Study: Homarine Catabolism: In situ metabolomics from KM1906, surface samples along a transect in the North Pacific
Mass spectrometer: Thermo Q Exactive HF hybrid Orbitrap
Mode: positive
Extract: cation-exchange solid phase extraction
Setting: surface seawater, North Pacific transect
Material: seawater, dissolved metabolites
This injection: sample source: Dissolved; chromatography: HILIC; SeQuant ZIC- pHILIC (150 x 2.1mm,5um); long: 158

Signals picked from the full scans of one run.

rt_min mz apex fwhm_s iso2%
0.12 384.403 6.6e4 8 -
0.14 67.042 5.9e4 10 -
0.14 101.108 5.1e4 7 -
0.14 211.108 2.9e4 10 -
0.15 365.104 7.4e4 4 -
0.15 367.095 7.1e4 9 -
0.15 312.230 5.4e4 24 -
0.15 74.064 3.9e4 4 -
0.15 382.131 3.8e4 6 -
0.15 74.131 3.7e4 7 -
0.15 173.117 3.2e4 7 -
0.15 407.114 2.7e4 5 -
0.17 195.088 4.6e4 40 -
0.17 187.127 2.9e4 10 -
0.18 354.099 3.7e4 13 -
0.18 179.064 3.5e4 67 -
0.22 130.065 3.7e4 18 -
0.22 155.107 2.7e4 22 -
0.23 108.081 7.5e4 30 -
0.23 112.051 2.7e4 67 -
0.23 127.075 2.2e4 6 -
0.23 287.121 1.9e4 52 -
0.23 117.091 1.5e4 7 -
0.25 134.097 2.2e4 9 -
0.25 147.959 2.1e4 10 -
0.25 172.097 1.8e4 32 -
0.25 208.181 1.7e4 38 -
0.26 149.117 5.0e4 37 -
0.26 536.166 2.8e4 27 -
0.26 460.270 2.4e4 10 -
0.26 250.051 2.0e4 15 -
0.26 243.207 1.9e4 11 -
0.26 213.094 1.6e4 12 -
0.26 144.102 1.5e4 16 -
0.28 136.112 2.8e4 42 -
0.28 522.363 1.8e4 7 -
0.28 196.081 1.8e4 39 -
0.28 136.062 1.7e4 22 -
0.28 230.916 1.6e4 14 -
0.28 147.102 1.5e4 7 -
0.30 193.002 2.8e4 19 -
0.30 191.111 2.2e4 45 -
0.30 183.169 2.0e4 17 -
0.30 208.935 2.0e4 9 -
0.30 381.384 1.7e4 8 -
0.30 174.185 1.5e4 9 -
0.31 101.080 3.2e4 21 -
0.31 382.082 1.6e4 7 -
0.31 140.082 1.5e4 16 -
0.33 184.889 1.6e4 7 -
0.34 234.918 3.5e4 57 -
0.34 156.102 2.0e4 43 -
0.34 218.212 1.9e4 89 -
0.34 210.029 1.5e4 15 -
0.36 141.114 6.7e4 16 -
0.36 113.071 1.6e4 17 -
0.36 159.102 1.5e4 16 -
0.38 178.986 2.7e4 18 -
0.38 394.353 1.6e4 10 -
0.39 288.113 5.3e4 57 -
0.39 152.128 2.5e4 62 -
0.39 302.306 1.9e4 6 -
0.39 120.081 1.9e4 28 -
0.41 104.107 4.1e4 4 -
0.41 338.056 2.4e4 35 -
0.41 399.395 1.9e4 16 -
0.41 202.144 1.9e4 14 -
0.41 306.181 1.9e4 13 -
0.41 322.910 1.9e4 16 -
0.41 166.050 1.6e4 8 -
0.42 110.072 2.5e4 59 -
0.42 382.130 1.7e4 5 -
0.42 141.091 1.5e4 8 -
0.44 208.170 1.9e4 78 -
0.44 65.027 1.7e4 79 -
0.46 150.128 2.5e4 31 -
0.46 181.015 2.1e4 38 -
0.46 147.081 1.8e4 42 -
0.47 474.894 3.2e4 10 -
0.47 125.082 2.2e4 24 -
0.47 166.975 2.2e4 79 -
0.47 120.056 2.0e4 62 -
0.47 325.081 1.9e4 17 -
0.47 159.065 1.8e4 42 -
0.47 262.144 1.8e4 36 -
0.47 228.123 1.7e4 9 -
0.47 275.278 1.6e4 10 -
0.47 170.118 1.6e4 7 -
0.47 359.205 1.5e4 13 -
0.47 226.211 1.5e4 8 -
0.49 141.984 2.1e4 35 -
0.49 127.112 1.8e4 21 -
0.49 105.070 1.5e4 10 -
0.49 111.081 1.5e4 34 -
0.50 157.097 1.7e4 40 -
0.52 384.146 2.3e4 74 -
0.52 360.181 2.0e4 68 -
0.53 358.234 2.6e4 53 -
0.53 482.406 1.9e4 21 -
0.53 383.114 1.8e4 16 -
0.53 251.223 1.7e4 66 -
0.53 89.035 1.6e4 9 -
0.55 227.399 2.0e4 7 -
0.55 240.233 1.6e4 18 -
0.55 164.107 1.6e4 28 -
0.55 381.384 1.5e4 21 -
0.55 213.093 1.5e4 23 -
0.56 158.094 1.7e4 22 -
0.56 134.064 1.6e4 12 -
0.58 255.075 3.0e4 50 -
0.58 261.144 2.3e4 21 -
0.59 199.170 2.7e4 60 -
0.59 117.066 1.6e4 81 -
0.61 478.866 2.1e4 84 -
0.61 271.275 1.6e4 8 -
0.62 314.148 2.7e4 36 -
0.62 411.056 2.2e4 24 -
0.62 230.065 1.7e4 18 -
0.62 82.066 1.6e4 25 -
0.62 185.117 1.6e4 17 -
0.64 355.369 2.4e4 32 -
0.64 208.935 1.8e4 27 -
0.66 212.033 3.5e4 83 -
0.66 213.065 1.9e4 80 -
0.66 251.985 1.8e4 61 -
0.66 252.025 1.7e4 25 -
0.66 416.374 1.5e4 15 -
0.67 186.186 2.2e4 63 -
0.67 166.050 1.5e4 35 -
0.69 199.049 2.3e4 99 -
0.69 226.211 1.5e4 21 -
0.70 105.045 3.9e4 95 -
0.70 227.391 2.2e4 16 -
0.70 306.181 1.6e4 14 -
0.70 371.327 1.5e4 23 -
0.72 227.201 1.7e4 50 -
0.72 193.095 1.6e4 19 -
0.72 239.149 1.6e4 16 -
0.72 113.071 1.5e4 23 -
0.72 197.176 1.5e4 23 -
0.73 184.038 4.0e4 47 -
0.73 257.070 1.7e4 9 -
0.73 334.311 1.6e4 13 -
0.75 136.062 1.7e4 34 -
0.75 316.285 1.5e4 29 -
0.76 166.144 1.7e4 13 -
0.78 399.395 1.6e4 27 -
0.79 143.107 1.5e4 27 -
0.81 383.114 1.6e4 23 -
0.81 209.013 1.5e4 19 -
0.84 157.170 2.7e4 93 -
0.86 198.149 1.5e4 18 -
0.87 382.877 1.6e4 46 -
0.87 302.306 1.6e4 35 -
0.89 138.066 3.1e4 93 -
0.89 399.109 2.5e4 38 -
0.89 382.130 1.8e4 25 -
0.89 401.888 1.7e4 17 -
0.89 125.096 1.6e4 19 -
0.92 96.056 2.7e4 27 -
0.92 493.328 2.2e4 36 -
0.92 319.055 2.1e4 68 -
0.93 93.041 5.3e4 46 -
0.93 69.045 2.8e4 24 -
0.93 111.067 2.6e4 78 -
0.93 261.144 1.6e4 22 -
0.93 82.066 1.6e4 12 -
0.95 107.061 2.6e4 86 -
0.95 106.066 1.9e4 63 -
0.96 339.088 2.5e4 59 -
0.96 227.384 2.0e4 10 -
0.96 85.051 1.7e4 13 -
0.96 105.070 1.6e4 18 -
0.96 188.027 1.5e4 43 -
0.96 112.112 1.5e4 38 -
0.98 117.103 3.0e4 37 -
0.98 140.011 1.6e4 6 -
0.98 371.327 1.5e4 17 -
0.99 123.056 1.9e4 66 -
0.99 126.066 1.9e4 34 -
1.01 84.058 3.2e4 70 -
1.01 124.112 1.5e4 15 -
1.03 318.028 4.0e4 77 -
1.03 234.186 3.0e4 105 -
1.03 680.481 2.3e4 50 -
1.03 275.278 1.9e4 52 -
1.03 422.870 1.7e4 25 -
1.04 104.107 2.2e4 55 -
1.04 416.374 1.8e4 11 -
1.06 394.353 1.7e4 35 -
1.07 334.945 1.8e4 55 -
1.09 227.381 2.0e4 7 -
1.09 325.081 1.7e4 32 -
1.12 234.207 2.0e4 22 -
1.12 193.095 1.8e4 29 -
1.12 383.114 1.7e4 16 -
1.12 356.280 1.7e4 27 -
1.12 125.096 1.5e4 4 -
1.15 399.395 1.7e4 28 -
1.15 73.040 1.5e4 24 -
